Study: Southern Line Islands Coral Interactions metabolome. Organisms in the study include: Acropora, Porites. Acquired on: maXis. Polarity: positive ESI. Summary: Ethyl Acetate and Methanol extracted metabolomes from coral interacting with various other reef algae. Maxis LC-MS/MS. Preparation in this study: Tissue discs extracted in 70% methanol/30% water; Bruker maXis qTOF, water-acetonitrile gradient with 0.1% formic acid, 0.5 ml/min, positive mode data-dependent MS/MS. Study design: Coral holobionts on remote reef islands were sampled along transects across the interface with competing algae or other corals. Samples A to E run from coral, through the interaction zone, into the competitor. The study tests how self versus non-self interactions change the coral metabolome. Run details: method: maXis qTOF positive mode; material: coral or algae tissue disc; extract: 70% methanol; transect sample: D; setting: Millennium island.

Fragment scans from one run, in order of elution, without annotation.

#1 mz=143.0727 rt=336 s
{"peakList": {"103.9535": 999, "131.9616": 451, "128.0576": 398}}

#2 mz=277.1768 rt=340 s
{"peakList": {"216.9384": 999, "180.9704": 577, "201.0461": 566, "185.0738": 546, "235.9480": 484, "110.0551": 463, "270.1926": 463, "149.0233": 443, "200.0540": 443, "167.9444": 433, "272.9115": 433, "275.1684": 422, "201.9219": 391, "230.0634": 391}}

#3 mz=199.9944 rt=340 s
{"peakList": {"174.9715": 999, "174.9888": 603, "122.9474": 573, "156.9602": 497, "138.9485": 461, "192.9787": 426, "140.9534": 307, "176.9814": 290, "122.9744": 284, "188.1187": 284, "160.9440": 272, "197.9146": 272, "79.0049": 260, "175.9718": 260}}

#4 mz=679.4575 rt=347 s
{"peakList": {"679.4586": 999, "464.2556": 473, "253.1636": 447, "483.4518": 421, "140.8347": 368, "273.1354": 359, "383.2828": 342, "562.0236": 342, "631.9764": 342, "329.1834": 324, "577.1616": 324, "466.8709": 315, "564.3616": 315, "379.1597": 307}}

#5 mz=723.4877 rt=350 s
{"peakList": {"723.4919": 999, "556.0895": 415, "136.0553": 384, "385.0147": 353, "111.0387": 330, "578.6927": 323, "319.3386": 300, "377.0119": 300, "318.2796": 284, "351.1353": 277, "322.1688": 269, "463.2184": 269, "555.0809": 238, "576.1197": 230}}

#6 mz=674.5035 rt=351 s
{"peakList": {"117.0897": 999, "278.1978": 500, "510.8383": 500, "672.1105": 447, "233.1711": 438, "135.0496": 394, "439.9790": 394, "558.8007": 394, "607.3196": 386, "551.7237": 377, "598.0606": 377, "326.9699": 350, "508.1788": 350, "329.1364": 342}}

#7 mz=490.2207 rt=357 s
{"peakList": {"428.8412": 999, "233.1591": 746, "89.0453": 650, "223.0983": 638, "168.0605": 614, "419.1898": 602, "241.1554": 578, "347.1894": 578, "367.8589": 578, "336.1275": 566, "261.1133": 542, "429.0060": 542, "370.7619": 529, "429.2493": 529}}

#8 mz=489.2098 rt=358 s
{"peakList": {"489.2101": 999, "384.9558": 451, "152.0759": 435, "381.1968": 435, "487.1915": 427, "350.8703": 419, "249.1859": 411, "277.1032": 411, "390.1395": 362, "147.1174": 354, "195.1024": 346, "321.0015": 346, "424.7786": 338, "156.1600": 330}}

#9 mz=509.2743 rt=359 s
{"peakList": {"509.2727": 999, "410.8215": 612, "204.8883": 569, "143.0470": 516, "237.1114": 505, "331.1435": 505, "189.1307": 494, "346.9040": 494, "169.0787": 483, "317.1692": 451, "267.1622": 440, "288.3202": 440, "393.2319": 440, "421.2667": 440}}

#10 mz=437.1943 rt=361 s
{"peakList": {"437.1914": 999, "237.1116": 124, "303.1173": 96, "306.8552": 95, "152.0786": 89, "290.8913": 86, "408.9000": 80, "111.0829": 79, "221.1054": 79, "261.1299": 70, "273.0436": 70, "334.8776": 70, "104.0491": 69, "258.0003": 69}}

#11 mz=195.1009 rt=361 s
{"peakList": {"121.0271": 999, "174.9691": 658, "95.0538": 364, "93.0312": 341, "156.9594": 341, "103.0527": 325, "149.0577": 325, "105.0646": 318, "125.0826": 302, "124.0785": 263, "110.9738": 256, "152.9512": 248, "138.9517": 194, "115.9384": 178}}

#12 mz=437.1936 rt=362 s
{"peakList": {"437.1928": 999, "123.0784": 259, "303.1257": 253, "435.2505": 250, "333.2005": 192, "212.8993": 186, "408.1877": 179, "239.1201": 170, "231.0671": 163, "235.0931": 163, "261.1393": 163, "300.8669": 163, "214.1615": 160, "299.9011": 157}}

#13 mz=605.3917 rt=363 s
{"peakList": {"353.9982": 999, "438.0111": 980, "467.8350": 961, "558.0205": 922, "317.2013": 903, "293.1700": 865, "484.7746": 865, "419.2065": 846, "515.3110": 846, "498.9832": 807, "310.0323": 788, "217.1251": 769, "253.1384": 769, "303.0076": 769}}

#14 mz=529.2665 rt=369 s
{"peakList": {"285.2440": 999, "303.2439": 654, "211.1994": 588, "157.0965": 448, "492.8613": 439, "111.1119": 411, "193.1224": 411, "190.9930": 401, "249.1072": 401, "229.2174": 392, "396.1929": 392, "439.8699": 383, "109.0988": 373, "227.0214": 373}}

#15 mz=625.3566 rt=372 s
{"peakList": {"607.3419": 999, "625.3531": 753, "104.1036": 410, "608.3390": 389, "95.1002": 271, "341.1777": 261, "622.4053": 246, "261.1130": 241, "516.7928": 236, "226.0118": 230, "317.1262": 230, "581.2512": 230, "623.4159": 230, "311.1119": 225}}

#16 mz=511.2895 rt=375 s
{"peakList": {"511.2820": 999, "357.8199": 239, "149.1326": 235, "315.7950": 220, "320.3527": 194, "267.1684": 190, "339.3936": 186, "165.0884": 183, "179.1037": 183, "330.1624": 183, "372.7571": 175, "111.1183": 168, "259.0941": 168, "475.3068": 168}}

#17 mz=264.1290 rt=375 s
{"peakList": {"130.9986": 999, "187.0528": 516, "119.0142": 508, "226.9315": 475, "223.9461": 441, "134.0775": 425, "159.1211": 425, "215.1205": 408, "98.9701": 400, "190.1084": 400, "161.0929": 383, "200.8909": 383, "123.0847": 366, "198.9154": 366}}

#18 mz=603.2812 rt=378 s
{"peakList": {"267.2164": 999, "285.2250": 960, "377.2684": 929, "123.1157": 472, "258.2396": 465, "348.2136": 449, "201.1352": 441, "136.1133": 410, "374.2112": 356, "375.2553": 349, "257.1884": 333, "286.2302": 325, "230.1299": 318, "345.2118": 318}}

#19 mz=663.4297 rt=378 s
{"peakList": {"663.4295": 999, "536.8560": 443, "133.0793": 354, "438.8190": 348, "334.1671": 341, "263.2370": 278, "279.2011": 278, "454.2832": 266, "609.4107": 266, "661.3524": 266, "483.2064": 259, "604.7667": 259, "315.1801": 253, "486.7918": 240}}

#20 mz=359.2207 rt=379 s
{"peakList": {"126.1016": 999, "175.1201": 939, "290.8907": 923, "354.3760": 878, "156.0332": 818, "156.0531": 818, "147.0257": 726, "299.1566": 726, "194.1112": 711, "315.1836": 711, "359.2248": 711, "230.9246": 696, "203.0235": 681, "288.9523": 681}}

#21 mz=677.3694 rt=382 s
{"peakList": {"677.3715": 999, "235.1448": 543, "509.7190": 504, "135.0011": 466, "539.1229": 456, "410.0513": 427, "534.3873": 427, "423.7294": 417, "488.9286": 398, "601.8681": 398, "306.2136": 369, "317.2117": 369, "375.1784": 369, "435.2203": 369}}

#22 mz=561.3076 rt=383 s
{"peakList": {"561.3096": 999, "435.8306": 217, "249.1074": 203, "541.0745": 203, "220.9363": 195, "333.1637": 195, "559.3135": 195, "371.1528": 190, "418.9860": 190, "460.7968": 177, "545.0819": 168, "375.1512": 164, "381.9861": 164, "221.1464": 159}}

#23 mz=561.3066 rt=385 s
{"peakList": {"561.3000": 999, "461.2878": 157, "277.1826": 151, "484.2829": 151, "306.1435": 143, "260.0785": 138, "412.9536": 129, "503.2236": 129, "531.3039": 129, "559.3297": 129, "378.8608": 127, "104.1077": 124, "400.8694": 124, "363.0038": 121}}

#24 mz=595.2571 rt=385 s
{"peakList": {"426.8317": 999, "421.3192": 979, "140.0774": 941, "307.1891": 941, "414.9257": 864, "165.0858": 845, "592.8778": 826, "317.2077": 807, "205.1217": 787, "215.1263": 768, "420.2699": 749, "422.8166": 749, "237.1018": 730, "331.1901": 711}}

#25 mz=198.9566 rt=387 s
{"peakList": {"176.9834": 999, "140.9622": 456, "128.0108": 395, "156.9707": 351, "183.0406": 284, "177.9735": 271, "138.9490": 259, "186.1150": 253, "98.9684": 247, "171.1006": 247, "175.0359": 240, "122.9480": 234, "174.9765": 234, "164.8968": 228}}

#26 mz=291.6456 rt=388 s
{"peakList": {"156.0321": 999, "184.0721": 892, "198.9703": 774, "191.0296": 687, "227.0048": 634, "157.0119": 612, "135.0820": 601, "255.1817": 601, "151.0787": 569, "157.0990": 569, "199.1010": 559, "150.0140": 537, "260.9077": 537, "179.0480": 526}}

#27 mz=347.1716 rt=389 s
{"peakList": {"289.1542": 999, "156.0346": 621, "307.1652": 540, "266.1450": 529, "311.0593": 488, "261.1425": 401, "331.2638": 349, "347.1710": 314, "275.1520": 308, "80.8931": 302, "237.1788": 302, "104.1160": 296, "119.0882": 285, "296.1935": 285}}

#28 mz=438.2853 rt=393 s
{"peakList": {"438.2822": 999, "318.1774": 276, "419.2784": 276, "226.8895": 267, "309.1703": 267, "374.8312": 267, "256.0724": 262, "435.2601": 258, "289.2027": 253, "322.1042": 244, "181.1203": 235, "266.1122": 230, "419.8744": 230, "373.2030": 226}}

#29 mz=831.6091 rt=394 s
{"peakList": {"117.0903": 999, "118.0889": 421, "134.9986": 421, "418.2569": 421, "715.1661": 405, "353.0733": 380, "116.0818": 371, "771.6963": 371, "225.1063": 363, "626.7181": 355, "175.1284": 339, "183.0917": 330, "309.1843": 330, "814.1854": 322}}

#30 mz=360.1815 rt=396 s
{"peakList": {"156.0358": 999, "279.1509": 764, "219.0485": 610, "293.0523": 580, "130.9956": 521, "233.0380": 485, "294.8698": 426, "178.0297": 419, "115.0231": 411, "228.0551": 404, "311.0656": 404, "192.0679": 389, "205.0796": 389, "321.1449": 389}}
